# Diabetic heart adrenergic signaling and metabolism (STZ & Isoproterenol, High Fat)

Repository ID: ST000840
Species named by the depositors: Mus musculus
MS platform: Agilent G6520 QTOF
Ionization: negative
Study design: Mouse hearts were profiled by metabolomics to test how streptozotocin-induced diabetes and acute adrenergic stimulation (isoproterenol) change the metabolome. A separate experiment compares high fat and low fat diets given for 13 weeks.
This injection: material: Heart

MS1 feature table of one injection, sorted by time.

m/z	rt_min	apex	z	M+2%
202.056	28.79	6.3e2	-	-
335.906	28.81	7.2e2	-	-
793.309	28.81	6.7e2	-	-
332.274	28.82	1.1e3	-	-
871.628	28.82	8.2e2	-	-
280.982	28.82	7.7e2	-	-
338.895	28.82	6.9e2	-	-
230.986	28.82	6.6e2	-	-
280.985	28.84	6.0e2	-	-
247.047	28.86	1.1e3	-	-
318.886	28.86	6.6e2	-	-
828.991	28.87	1.2e3	-	-
367.245	28.87	9.8e2	-	-
433.293	28.87	8.8e2	-	-
793.320	28.87	6.9e2	-	-
674.483	28.89	1.1e3	-	-
316.883	28.89	9.8e2	-	-
271.101	28.92	6.8e2	-	-
318.146	28.92	6.1e2	-	-
256.234	28.94	8.0e2	-	-
358.881	28.94	7.3e2	-	-
829.283	28.95	6.8e2	-	-
248.974	28.97	1.3e3	-	-
793.307	28.99	7.2e2	-	-
247.050	29.00	1.2e3	-	-
293.179	29.00	8.0e2	-	-
285.096	29.04	1.0e3	-	-
433.299	29.04	9.1e2	-	-
442.139	29.04	6.8e2	-	-
380.904	29.04	6.5e2	-	-
487.286	29.05	7.9e2	-	-
249.033	29.07	6.1e2	-	-
256.237	29.09	7.6e2	-	-
291.099	29.10	8.0e2	-	-
209.070	29.10	7.2e2	-	-
599.230	29.12	7.4e2	-	-
889.964	29.12	6.2e2	-	-
275.107	29.14	1.2e3	-	-
232.993	29.14	9.7e2	-	-
996.010	29.14	6.1e2	-	-
332.271	29.15	1.2e3	-	-
330.920	29.15	1.1e3	-	-
157.124	29.15	8.5e2	-	-
1010.006	29.15	7.4e2	-	-
480.974	29.15	6.0e2	-	-
176.902	29.17	1.4e3	-	-
337.902	29.17	9.0e2	-	-
171.139	29.17	8.3e2	-	-
192.910	29.17	6.8e2	-	-
233.923	29.19	1.3e3	-	-
693.973	29.22	7.8e2	-	-
440.869	29.22	6.5e2	-	-
202.054	29.22	6.3e2	-	-
724.499	29.24	9.4e2	-	-
233.925	29.25	1.5e3	-	-
433.292	29.25	8.7e2	-	-
432.267	29.25	6.6e2	-	-
156.950	29.27	7.2e2	-	-
619.426	29.27	6.8e2	-	-
1009.999	29.27	6.6e2	-	-
350.863	29.29	7.0e2	-	-
793.306	29.30	1.1e3	1	-
691.973	29.30	6.6e2	-	-
259.922	29.32	1.4e3	-	-
247.047	29.32	1.3e3	-	-
311.169	29.32	9.9e2	-	-
274.880	29.34	9.7e2	-	-
619.434	29.34	7.8e2	-	-
361.189	29.34	6.2e2	-	-
330.977	29.35	8.6e2	-	-
311.173	29.35	7.0e2	-	-
241.216	29.37	6.0e2	-	-
390.312	29.39	1.4e3	-	-
465.128	29.39	1.1e3	-	-
174.060	29.39	9.0e2	-	-
197.809	29.40	6.3e2	-	-
314.907	29.42	7.3e2	-	-
274.054	29.42	6.8e2	-	-
284.270	29.42	6.6e2	-	-
877.948	29.42	6.0e2	-	-
276.933	29.44	6.6e2	-	-
199.169	29.44	6.0e2	-	-
285.100	29.45	1.0e3	-	-
214.915	29.45	9.7e2	-	-
318.888	29.45	6.2e2	-	-
447.272	29.47	7.0e2	-	-
338.893	29.47	6.8e2	-	-
440.872	29.47	6.6e2	-	-
647.465	29.49	1.0e3	-	-
711.941	29.49	9.8e2	-	-
316.880	29.49	8.8e2	-	-
271.101	29.50	7.8e2	-	-
280.985	29.50	7.0e2	-	-
316.885	29.52	1.1e3	-	-
275.108	29.52	1.0e3	-	-
177.040	29.52	8.0e2	-	-
487.287	29.52	7.2e2	-	-
195.906	29.54	1.6e3	-	-
325.030	29.54	9.6e2	-	-
177.043	29.54	9.5e2	-	-
192.911	29.54	6.7e2	-	-
745.923	29.54	6.6e2	-	-
311.910	29.54	6.3e2	-	-
156.948	29.55	6.6e2	-	-
480.973	29.55	6.3e2	-	-
193.053	29.55	6.2e2	-	-
247.050	29.57	1.3e3	-	-
345.092	29.57	6.5e2	-	-
233.925	29.58	1.6e3	-	-
120.038	29.58	7.1e2	-	-
230.987	29.60	6.2e2	-	-
318.150	29.62	6.4e2	-	-
487.278	29.63	6.7e2	-	-
325.184	29.65	1.1e3	-	-
293.180	29.67	1.1e3	-	-
489.280	29.67	6.4e2	-	-
330.919	29.68	1.1e3	-	-
325.026	29.68	7.3e2	-	-
443.132	29.70	1.0e3	-	-
280.904	29.70	7.9e2	-	-
335.903	29.70	7.4e2	-	-
227.202	29.72	1.2e3	-	-
325.186	29.72	1.1e3	-	-
256.238	29.72	9.3e2	-	-
465.135	29.72	8.6e2	-	-
275.107	29.73	1.1e3	-	-
337.899	29.73	7.4e2	-	-
314.907	29.75	8.4e2	-	-
367.238	29.75	6.5e2	-	-
407.157	29.75	6.2e2	-	-
996.012	29.78	6.1e2	-	-
332.271	29.80	1.2e3	1	-
396.864	29.80	8.7e2	-	-
177.043	29.80	8.4e2	-	-
693.972	29.80	6.7e2	-	-
111.001	29.80	6.1e2	-	-
392.292	29.82	8.9e2	-	-
274.883	29.82	8.8e2	-	-
433.296	29.83	6.7e2	-	-
350.862	29.83	6.1e2	-	-
269.247	29.85	6.3e2	-	-
832.291	29.87	7.3e2	-	-
829.285	29.88	1.5e3	-	-
273.884	29.88	9.3e2	-	-
285.100	29.88	9.2e2	-	-
380.905	29.88	8.4e2	-	-
830.288	29.90	1.3e3	-	-
247.046	29.92	1.4e3	-	-
302.929	29.92	7.8e2	-	-
794.310	29.93	1.1e3	-	-
120.039	29.93	8.3e2	-	-
487.284	29.93	6.2e2	-	-
432.262	29.93	6.0e2	-	-
289.060	29.97	1.5e3	-	-
196.906	29.97	1.3e3	-	-
241.217	29.97	8.6e2	-	-
318.884	29.97	8.1e2	-	-
188.940	29.97	7.8e2	-	-
793.311	30.00	1.4e3	-	-
232.997	30.00	1.3e3	-	-
380.906	30.00	7.2e2	-	-
831.286	30.02	1.2e3	-	-
422.231	30.02	1.1e3	-	-
247.049	30.03	1.3e3	-	-
276.929	30.03	7.8e2	-	-
619.436	30.03	6.1e2	-	-
235.001	30.03	6.0e2	-	-
248.974	30.05	1.5e3	-	-
795.310	30.05	7.7e2	-	-
293.180	30.08	8.5e2	-	-
138.942	30.08	6.0e2	-	-
210.933	30.12	1.2e3	-	-
248.973	30.12	1.1e3	-	-
174.955	30.12	7.5e2	-	-
192.909	30.12	6.1e2	-	-
177.041	30.13	1.1e3	-	-
284.269	30.13	9.2e2	-	-
260.918	30.15	6.7e2	-	-
619.431	30.17	8.1e2	-	-
273.883	30.17	6.2e2	-	-
433.290	30.18	6.1e2	-	-
280.983	30.18	6.0e2	-	-
234.923	30.20	1.2e3	-	-
174.956	30.20	8.3e2	-	-
202.054	30.20	7.0e2	-	-
332.916	30.20	6.4e2	-	-
443.133	30.22	1.0e3	-	-
330.981	30.22	9.3e2	-	-
380.903	30.22	6.1e2	-	-
1010.006	30.23	6.6e2	-	-
232.999	30.28	1.3e3	-	-
332.268	30.28	9.1e2	-	-
311.170	30.28	7.5e2	-	-
335.904	30.28	6.4e2	-	-
724.500	30.30	1.1e3	-	-
430.976	30.30	1.0e3	-	-
256.237	30.30	8.8e2	-	-
120.037	30.30	8.2e2	-	-
196.905	30.31	1.2e3	-	-
260.921	30.31	1.1e3	-	-
599.233	30.31	8.8e2	-	-
325.182	30.33	1.0e3	-	-
1010.009	30.33	7.7e2	-	-
276.933	30.33	5.9e2	-	-
442.136	30.35	6.7e2	-	-
330.978	30.36	8.6e2	-	-
329.291	30.36	7.2e2	-	-
275.107	30.40	1.2e3	-	-
828.990	30.41	1.1e3	-	-
442.137	30.43	7.3e2	-	-
332.917	30.43	7.2e2	-	-
174.061	30.43	7.1e2	-	-
302.929	30.43	6.1e2	-	-
288.911	30.45	1.2e3	-	-
214.917	30.45	8.4e2	-	-
466.133	30.45	6.0e2	-	-
325.187	30.46	1.0e3	-	-
280.905	30.48	6.9e2	-	-
298.914	30.48	6.4e2	-	-
392.293	30.50	8.9e2	-	-
171.140	30.51	5.9e2	-	-
845.610	30.53	1.5e3	-	-
156.950	30.53	6.9e2	-	-
345.087	30.53	6.4e2	-	-
247.046	30.55	1.3e3	-	-
406.159	30.55	1.2e3	-	-
314.907	30.55	8.9e2	-	-
367.242	30.56	6.9e2	-	-
233.925	30.58	1.3e3	-	-
889.960	30.58	7.5e2	-	-
285.100	30.60	1.2e3	-	-
173.958	30.60	8.5e2	-	-
214.914	30.60	7.7e2	-	-
249.038	30.60	6.7e2	-	-
674.485	30.61	1.4e3	-	-
233.000	30.61	1.3e3	-	-
289.061	30.63	1.5e3	-	-
196.904	30.65	1.2e3	-	-
241.214	30.65	6.5e2	-	-
329.288	30.66	7.0e2	-	-
392.290	30.68	9.3e2	-	-
174.061	30.68	9.0e2	-	-
613.900	30.68	8.1e2	-	-
263.005	30.70	1.2e3	-	-
120.038	30.71	7.7e2	-	-
314.907	30.71	6.6e2	-	-
599.236	30.73	8.4e2	-	-
247.051	30.75	1.5e3	-	-
465.134	30.75	9.6e2	1	-
318.881	30.75	8.7e2	-	-
325.022	30.75	8.7e2	-	-
174.059	30.76	8.6e2	-	-
120.036	30.76	6.5e2	-	-
171.138	30.76	6.5e2	-	-
311.173	30.78	8.7e2	-	-
380.976	30.80	8.5e2	-	-
318.889	30.80	8.4e2	-	-
465.129	30.81	9.8e2	-	-
406.157	30.81	9.5e2	-	-
280.903	30.81	7.4e2	-	-
645.450	30.83	1.1e3	-	-
232.997	30.83	1.1e3	-	-
274.884	30.83	6.0e2	-	-
197.809	30.85	7.4e2	-	-
274.881	30.85	6.6e2	-	-
230.917	30.85	6.3e2	-	-
284.270	30.88	8.6e2	-	-
280.983	30.88	7.1e2	-	-
233.002	30.89	1.3e3	-	-
367.241	30.89	6.5e2	-	-
275.108	30.91	1.2e3	-	-
314.904	30.91	6.3e2	-	-
700.499	30.93	9.0e2	-	-
230.989	30.93	6.7e2	-	-
174.957	30.94	6.7e2	-	-
325.185	30.98	1.0e3	-	-
273.884	30.98	9.6e2	-	-
288.914	30.98	8.1e2	-	-
196.906	30.99	1.1e3	-	-
318.883	30.99	7.8e2	-	-
314.910	30.99	6.2e2	-	-
233.925	31.01	1.1e3	-	-
443.136	31.01	8.8e2	-	-
280.906	31.01	6.2e2	-	-
335.904	31.03	6.0e2	-	-
176.898	31.04	1.5e3	-	-
325.027	31.06	9.0e2	-	-
214.914	31.06	8.2e2	-	-
249.035	31.06	6.5e2	-	-
647.465	31.08	1.0e3	1	-
227.202	31.09	7.9e2	-	-
241.218	31.11	6.5e2	-	-
330.976	31.13	8.2e2	-	-
177.897	31.13	6.0e2	-	-
146.029	31.14	1.1e3	-	-
210.930	31.14	8.8e2	-	-
171.138	31.14	6.3e2	-	-
288.911	31.16	1.1e3	-	-
316.881	31.16	1.0e3	-	-
177.042	31.16	1.0e3	-	-
329.287	31.16	6.5e2	-	-
691.976	31.16	6.3e2	-	-
285.097	31.18	1.0e3	-	-
314.907	31.18	8.7e2	-	-
619.435	31.18	6.4e2	-	-
256.239	31.19	6.4e2	-	-
259.922	31.21	1.1e3	-	-
271.100	31.21	1.1e3	-	-
367.243	31.21	7.9e2	-	-
465.131	31.23	1.1e3	-	-
693.970	31.23	8.4e2	-	-
276.935	31.23	6.0e2	-	-
174.953	31.24	6.6e2	-	-
280.982	31.24	6.5e2	-	-
443.135	31.26	1.0e3	-	-
291.100	31.26	6.5e2	-	-
233.045	31.28	1.5e3	-	-
302.928	31.28	6.7e2	-	-
422.233	31.29	1.2e3	-	-
325.024	31.29	9.9e2	-	-
214.914	31.31	6.8e2	-	-
311.171	31.31	6.7e2	-	-
335.902	31.34	5.9e2	-	-
235.000	31.36	6.7e2	-	-
276.933	31.38	6.3e2	-	-
394.860	31.38	6.0e2	-	-
325.186	31.39	7.1e2	-	-
230.918	31.39	6.8e2	-	-
330.921	31.44	1.1e3	-	-
465.127	31.44	1.0e3	-	-
392.290	31.44	8.8e2	-	-
247.049	31.46	1.5e3	-	-
311.170	31.46	7.3e2	-	-
260.921	31.46	6.5e2	-	-
195.811	31.48	6.6e2	-	-
120.039	31.49	8.1e2	-	-
330.975	31.52	8.2e2	-	-
193.057	31.52	6.3e2	-	-
430.975	31.54	6.9e2	-	-
691.973	31.54	6.0e2	-	-
599.233	31.56	9.6e2	-	-
465.137	31.56	7.3e2	-	-
248.975	31.57	1.2e3	-	-
232.999	31.59	1.5e3	-	-
209.069	31.59	6.3e2	-	-
174.956	31.61	8.2e2	-	-
691.979	31.62	5.9e2	-	-
275.108	31.64	1.2e3	-	-
177.042	31.64	1.0e3	-	-
263.008	31.64	9.9e2	-	-
256.238	31.64	6.4e2	-	-
325.028	31.66	9.4e2	-	-
130.994	31.69	6.1e2	-	-
120.037	31.71	6.9e2	-	-
293.177	31.71	6.2e2	-	-
332.918	31.71	6.0e2	-	-
249.036	31.72	7.7e2	-	-
318.885	31.72	7.3e2	-	-
599.231	31.72	6.6e2	-	-
210.935	31.76	8.1e2	-	-
111.001	31.76	7.6e2	-	-
273.884	31.76	6.7e2	-	-
285.098	31.79	1.1e3	-	-
234.923	31.79	8.8e2	-	-
619.435	31.79	6.9e2	-	-
465.130	31.81	8.9e2	-	-
422.230	31.84	1.1e3	-	-
367.244	31.84	7.2e2	-	-
98.953	31.84	6.0e2	-	-
232.999	31.86	1.5e3	-	-
176.897	31.89	1.6e3	-	-
284.266	31.91	8.6e2	-	-
249.037	31.92	9.2e2	-	-
380.975	31.92	7.8e2	-	-
289.060	31.94	1.3e3	-	-
275.108	31.94	1.0e3	-	-
966.000	31.94	8.6e2	-	-
155.948	31.94	6.1e2	-	-
174.956	31.96	8.6e2	-	-
406.160	31.97	1.1e3	-	-
693.979	31.97	5.9e2	-	-
316.881	31.99	1.1e3	-	-
263.010	31.99	9.4e2	-	-
233.048	32.02	1.2e3	-	-
247.045	32.04	1.5e3	-	-
197.807	32.04	6.7e2	-	-
465.127	32.06	9.6e2	1	-
407.163	32.06	8.4e2	-	-
111.000	32.06	6.8e2	-	-
171.140	32.06	6.2e2	-	-
367.240	32.06	5.9e2	-	-
241.217	32.07	7.3e2	-	-
291.098	32.07	6.5e2	-	-
1017.963	32.07	6.0e2	-	-
180.990	32.09	6.0e2	-	-
311.171	32.11	6.6e2	-	-
177.898	32.12	6.4e2	-	-
263.006	32.14	1.3e3	-	-
210.932	32.14	1.0e3	-	-
285.097	32.14	9.5e2	-	-
